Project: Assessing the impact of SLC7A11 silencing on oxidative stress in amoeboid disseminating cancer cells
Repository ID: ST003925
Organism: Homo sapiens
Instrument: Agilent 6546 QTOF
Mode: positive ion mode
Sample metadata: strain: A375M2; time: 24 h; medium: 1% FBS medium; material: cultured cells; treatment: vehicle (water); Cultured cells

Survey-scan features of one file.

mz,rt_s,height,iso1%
241.088,559,5.7e3,-
315.203,559,5.4e3,-
419.773,560,1.3e4,67
572.857,560,5.8e3,-
134.059,561,2.6e4,-
193.093,561,2.2e4,-
351.091,561,2.2e4,24
119.048,561,1.8e4,-
147.043,561,1.5e4,-
578.364,561,1.2e4,-
105.044,561,1.1e4,-
838.537,561,1.1e4,57
471.351,561,1.0e4,-
697.000,561,8.4e3,-
106.065,561,7.6e3,-
507.049,561,7.0e3,-
521.305,561,6.5e3,-
345.075,561,6.4e3,-
216.122,561,6.2e3,-
228.923,561,5.8e3,-
391.079,561,5.4e3,-
289.174,562,3.1e4,15
243.169,562,2.2e4,-
521.037,562,1.9e4,33
590.209,562,1.7e4,34
300.197,562,1.3e4,-
543.017,562,1.2e4,-
103.054,562,1.1e4,-
195.112,562,9.2e3,-
121.064,562,8.1e3,-
279.133,562,7.8e3,-
202.106,562,7.8e3,-
505.060,562,6.9e3,-
416.283,563,1.2e4,-
356.143,563,9.7e3,-
339.084,564,1.7e4,-
197.163,564,5.9e3,-
242.916,565,2.5e4,-
138.030,565,1.5e4,-
128.001,565,1.3e4,-
332.075,565,1.1e4,-
380.958,565,8.1e3,-
621.864,565,8.0e3,-
333.071,565,6.1e3,-
507.075,565,6.0e3,-
281.985,565,6.0e3,-
321.978,565,5.5e3,-
365.967,566,3.6e4,-
100.010,566,3.5e4,-
253.062,566,3.5e4,17
538.979,566,2.5e4,19
329.062,566,2.1e4,-
396.896,566,1.9e4,-
434.843,566,1.5e4,-
533.937,566,1.2e4,-
398.873,566,1.2e4,-
238.093,566,1.1e4,-
126.043,566,1.0e4,-
237.100,566,9.6e3,-
312.093,566,7.3e3,-
155.154,566,6.5e3,-
192.032,566,6.1e3,-
588.828,566,6.0e3,-
700.954,566,5.9e3,-
593.864,566,5.9e3,-
681.169,566,5.9e3,-
654.766,566,5.8e3,-
742.929,566,5.6e3,-
204.002,567,3.6e4,-
1013.224,567,1.9e4,38
714.942,567,1.7e4,19
531.006,567,1.6e4,-
571.884,567,1.2e4,-
534.080,567,1.2e4,-
736.921,567,1.1e4,-
637.186,567,1.1e4,30
699.120,567,1.1e4,35
610.806,567,1.0e4,-
632.788,567,9.0e3,-
612.190,567,8.0e3,-
524.004,567,7.7e3,-
769.827,567,6.4e3,-
720.945,567,6.1e3,-
797.826,567,5.7e3,-
775.843,567,5.7e3,-
616.821,567,5.6e3,-
412.861,568,2.9e4,-
331.085,568,2.8e4,15
523.007,568,2.7e4,-
395.922,568,2.6e4,12
127.065,568,2.4e4,-
102.090,568,1.5e4,-
369.041,568,1.5e4,-
167.058,568,1.4e4,-
668.047,568,1.4e4,29
722.935,568,7.5e3,-
753.861,568,7.1e3,-
808.749,568,5.8e3,-
381.941,568,5.7e3,-
557.896,568,5.6e3,-
555.918,569,2.5e4,13
577.900,569,2.1e4,-
418.878,569,2.0e4,-
182.020,569,1.8e4,-
420.855,569,1.3e4,-
440.860,569,1.1e4,-
524.994,569,8.7e3,-
341.041,569,8.6e3,-
406.169,569,8.3e3,-
594.840,569,7.2e3,-
704.008,569,6.4e3,-
474.117,569,6.1e3,-
348.115,569,5.8e3,-
791.807,569,5.8e3,36
101.011,569,5.4e3,-
331.073,570,3.5e4,-
385.972,570,3.3e4,16
128.059,570,3.0e4,-
223.110,570,2.8e4,-
363.979,570,2.5e4,23
506.073,570,2.0e4,-
544.994,570,2.0e4,-
363.991,570,1.9e4,-
490.097,570,1.9e4,34
512.090,570,1.8e4,-
407.955,570,1.8e4,-
401.938,570,1.7e4,-
265.102,570,1.7e4,-
452.149,570,1.7e4,42
682.036,570,1.7e4,-
100.027,570,1.5e4,-
496.112,570,1.4e4,-
599.882,570,1.4e4,-
399.125,570,1.1e4,-
572.994,570,1.1e4,24
124.060,570,1.0e4,-
487.043,570,9.9e3,-
299.996,570,8.3e3,-
287.084,570,8.0e3,-
677.129,570,7.9e3,-
661.151,570,7.2e3,50
551.000,570,6.6e3,-
654.772,570,6.1e3,-
732.015,570,6.1e3,-
493.202,570,5.9e3,-
738.031,570,5.4e3,-
122.044,571,3.3e4,-
246.168,571,3.1e4,12
555.361,571,2.3e4,41
566.977,571,1.4e4,-
143.996,571,7.7e3,-
704.016,571,6.3e3,-
433.202,571,6.2e3,-
112.978,571,5.8e3,-
758.904,571,5.7e3,-
407.186,572,3.4e4,20
114.091,572,1.5e4,-
615.204,572,1.1e4,-
497.254,572,7.1e3,-
323.107,572,6.5e3,-
112.006,572,6.0e3,-
134.099,572,5.9e3,-
371.990,573,6.0e3,-
154.122,574,5.7e3,-
696.534,575,2.4e4,47
289.174,575,2.1e4,-
372.120,575,2.0e4,-
351.090,575,1.3e4,26
521.037,575,1.2e4,-
251.101,575,8.4e3,-
739.186,575,7.9e3,-
123.043,576,3.1e4,-
134.059,576,2.7e4,-
635.229,576,1.8e4,-
349.257,576,1.6e4,-
119.048,576,1.6e4,-
120.044,576,1.2e4,-
147.043,576,8.3e3,-
345.081,576,7.6e3,-
106.064,576,6.4e3,-
146.059,576,5.8e3,-
259.113,576,5.8e3,-
279.132,576,5.7e3,-
415.252,577,3.5e4,19
370.159,577,3.2e4,18
453.207,577,3.1e4,23
392.140,577,2.6e4,-
756.120,577,2.1e4,-
504.204,577,7.9e3,-
195.111,578,3.5e4,-
778.107,578,2.2e4,-
954.071,578,8.7e3,39
748.359,578,8.1e3,43
948.055,579,2.3e4,-
794.073,579,1.8e4,-
298.138,579,1.1e4,-
208.132,579,9.5e3,-
248.163,579,7.5e3,-
198.140,580,2.6e4,-
773.096,580,2.2e4,47
155.117,580,1.6e4,-
169.132,580,1.3e4,-
290.580,580,1.3e4,45
287.096,580,1.0e4,-
405.524,580,9.4e3,31
283.070,580,9.4e3,-
239.083,580,8.0e3,-
565.280,580,7.8e3,33
810.053,580,5.9e3,-
671.341,580,5.5e3,-
155.080,580,5.4e3,-
669.487,581,2.2e4,37
1329.268,581,2.0e4,54
128.070,581,1.9e4,-
340.257,581,1.9e4,-
113.005,581,1.6e4,-
1159.320,581,1.2e4,52
143.081,581,1.1e4,-
810.039,581,1.0e4,-
215.138,581,9.9e3,-
577.157,581,9.2e3,73
110.059,581,8.4e3,-
1336.278,581,7.0e3,51
437.146,581,7.0e3,-
759.107,581,6.7e3,-
124.075,581,6.4e3,-
142.031,581,6.4e3,-
386.550,581,6.1e3,-
1314.319,581,6.0e3,-
1175.285,581,5.9e3,-
297.086,582,3.0e4,-
1153.306,582,2.9e4,65
516.299,582,2.5e4,26
416.110,582,2.1e4,19
337.026,582,2.0e4,-
227.101,582,1.9e4,-
560.231,582,1.7e4,-
1313.300,582,1.4e4,60
339.023,582,1.2e4,-
537.228,582,1.1e4,-
358.104,582,1.1e4,31
275.566,582,1.1e4,33
540.172,582,1.1e4,34
247.109,582,8.8e3,-
1335.282,582,8.7e3,55
156.064,582,8.4e3,-
202.052,582,8.3e3,-
130.049,582,8.0e3,-
1351.244,582,7.5e3,59
1291.319,582,7.1e3,59
499.272,582,6.8e3,-
186.057,582,6.7e3,-
139.086,582,6.5e3,-
313.083,582,6.5e3,-
1505.232,582,5.9e3,50
910.108,582,5.9e3,-
199.107,582,5.6e3,-
213.534,582,5.6e3,-
612.101,582,5.5e3,-
212.036,583,3.0e4,14
446.235,583,1.7e4,-
216.122,583,1.5e4,-
932.087,583,1.1e4,44
757.120,583,8.3e3,-
170.116,583,8.0e3,-
438.091,583,7.7e3,-
523.143,583,7.0e3,-
108.043,583,6.1e3,-
558.463,583,5.8e3,68
1511.249,583,5.7e3,67
243.169,584,3.1e4,17
411.221,584,2.9e4,-
291.093,584,2.5e4,-
758.106,584,2.0e4,-
480.279,584,1.0e4,-
250.179,584,9.7e3,-
410.096,584,8.8e3,-
934.069,584,6.0e3,-
169.096,585,2.9e4,-
451.212,585,2.6e4,30
477.228,585,1.2e4,34
261.089,585,1.1e4,-
970.035,585,1.0e4,38
618.113,585,9.9e3,40
949.058,585,8.1e3,47
147.091,585,8.0e3,-
209.127,585,7.5e3,-
779.110,585,7.5e3,-
433.203,585,6.7e3,-
795.074,585,6.2e3,-
446.254,585,6.1e3,-
311.065,586,1.2e4,-
800.089,586,8.2e3,-
624.128,586,7.8e3,43
986.002,586,7.4e3,-
341.075,586,6.3e3,-
780.088,586,6.0e3,-
992.016,586,5.7e3,-
180.071,587,1.5e4,-
715.370,587,8.8e3,39
816.055,587,6.5e3,38
317.541,587,5.8e3,-
497.233,588,3.3e4,21
459.277,588,2.7e4,33
743.428,588,1.2e4,54
253.116,588,7.1e3,-
490.261,588,5.6e3,-
218.938,589,2.2e4,-
326.115,589,1.6e4,-
360.235,589,1.2e4,-
289.160,589,7.2e3,-
118.122,589,6.6e3,-
521.305,590,2.3e4,34
246.933,590,2.0e4,-
609.305,590,1.2e4,-
109.942,590,8.8e3,-
302.890,590,8.8e3,-
181.065,591,1.9e4,-
117.930,591,7.7e3,-
588.824,591,7.5e3,-
236.909,592,5.7e3,-
581.253,593,1.7e4,27
619.412,593,1.2e4,-
501.162,593,1.0e4,23
543.298,593,8.6e3,-
402.210,593,7.7e3,-
560.252,593,6.8e3,-
356.143,593,5.7e3,-
242.032,593,5.4e3,-
215.124,594,2.9e4,-
103.955,594,1.4e4,-
513.805,594,8.5e3,57
374.215,594,8.2e3,-
632.792,594,5.9e3,-
136.061,594,5.9e3,-
195.111,595,1.4e4,-
759.394,595,9.6e3,-
218.888,595,8.8e3,-
495.238,596,2.3e4,41
521.254,596,1.8e4,27
158.080,596,1.2e4,-
228.923,596,6.2e3,-
298.138,596,5.8e3,-
239.966,597,1.2e4,-
110.008,597,5.8e3,-
230.889,597,5.5e3,-
503.303,598,2.2e4,-
653.332,598,1.5e4,-
303.139,598,1.3e4,-
996.595,598,1.2e4,56
106.085,598,1.2e4,-
498.801,598,1.1e4,64
171.098,598,1.0e4,-
593.272,598,8.5e3,-
541.259,599,3.3e4,23
326.132,599,7.3e3,-
348.114,599,6.8e3,-
176.979,599,6.0e3,-
703.409,600,3.3e4,43
334.221,600,3.3e4,23
326.115,600,1.5e4,-
757.408,600,1.1e4,48
253.117,600,8.9e3,-
429.142,601,3.2e4,19
251.100,601,1.6e4,-
483.151,601,1.3e4,-
803.421,601,1.2e4,50
413.204,601,9.8e3,29
772.093,601,8.8e3,-
278.905,601,8.2e3,-
216.122,601,7.9e3,-
596.132,601,7.7e3,-
602.145,601,7.6e3,-
778.110,601,6.9e3,-
794.072,601,6.0e3,-
169.096,602,2.1e4,-
196.916,602,9.5e3,-
625.280,603,1.7e4,39
288.179,603,1.2e4,-
316.147,603,1.1e4,-
587.324,603,9.1e3,-
195.111,604,1.4e4,-
385.242,604,5.8e3,-
460.252,605,3.5e4,25
370.159,605,2.0e4,-
200.928,605,1.1e4,-
928.953,605,6.6e3,-
539.264,606,1.9e4,24
847.446,606,1.4e4,62
435.218,606,1.4e4,40
202.085,606,1.1e4,-
160.075,606,6.3e3,-
565.280,607,2.1e4,29
697.358,607,1.4e4,32
360.173,607,9.1e3,-
491.123,607,7.5e3,-
126.127,607,6.4e3,-
585.285,608,2.6e4,37
547.329,608,1.9e4,26
296.150,608,8.3e3,-
